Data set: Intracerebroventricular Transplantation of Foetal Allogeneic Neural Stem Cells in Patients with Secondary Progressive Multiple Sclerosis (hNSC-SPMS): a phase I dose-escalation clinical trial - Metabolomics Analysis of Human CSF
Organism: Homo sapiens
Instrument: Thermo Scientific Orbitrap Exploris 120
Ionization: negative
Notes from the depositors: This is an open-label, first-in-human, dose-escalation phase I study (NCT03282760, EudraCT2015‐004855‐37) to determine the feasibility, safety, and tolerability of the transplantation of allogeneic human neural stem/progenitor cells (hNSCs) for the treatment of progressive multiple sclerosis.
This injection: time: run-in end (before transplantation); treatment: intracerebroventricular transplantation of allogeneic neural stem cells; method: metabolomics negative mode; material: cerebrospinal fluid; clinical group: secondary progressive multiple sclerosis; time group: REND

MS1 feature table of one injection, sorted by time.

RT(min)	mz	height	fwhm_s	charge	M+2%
2.65	315.0578	3.4e5	1	-	-
2.65	674.1285	3.1e5	1	1	-
2.65	932.1306	3.1e5	4	1	-
2.65	819.1369	2.3e5	1	1	-
2.65	864.0735	2.2e5	4	-	-
2.65	657.1385	2.0e5	1	-	-
2.65	387.2751	1.4e5	1	-	-
2.65	956.1512	1.3e5	4	-	-
2.65	730.0848	1.3e5	2	-	-
2.65	633.0574	1.1e5	2	-	-
2.65	831.1554	8.3e4	2	-	-
2.66	893.1561	1.5e6	6	1	59
2.66	537.1321	8.4e5	1	1	-
2.66	166.9937	2.1e5	5	-	-
2.66	657.0480	1.1e5	3	-	-
2.66	725.0871	1.1e6	1	1	69
2.66	375.2757	4.3e5	1	-	-
2.66	392.3094	3.0e5	11	-	-
2.66	523.1164	1.8e5	1	-	-
2.66	752.1057	1.7e5	2	-	-
2.66	958.1499	7.8e4	3	-	-
2.66	834.1714	7.4e4	2	-	-
2.67	513.0876	5.4e5	1	1	41
2.67	477.1110	3.0e5	1	-	-
2.67	351.2308	1.3e5	1	-	-
2.67	635.0551	7.8e4	2	-	-
2.67	865.0724	1.1e5	5	-	-
2.67	160.9433	1.1e5	1	-	-
2.67	750.1334	9.1e4	4	-	-
2.67	279.1636	8.7e4	11	-	-
2.68	734.0954	1.5e6	1	1	43
2.68	136.8632	4.0e5	5	-	-
2.68	712.0707	3.0e5	1	-	-
2.68	753.1038	1.8e5	2	1	-
2.68	171.1391	1.2e5	8	-	-
2.68	157.1234	1.2e5	5	-	-
2.68	340.2033	1.1e5	5	-	-
2.68	261.9846	9.1e4	5	-	-
2.68	827.1415	8.9e4	3	-	-
2.68	383.1565	8.7e4	1	-	-
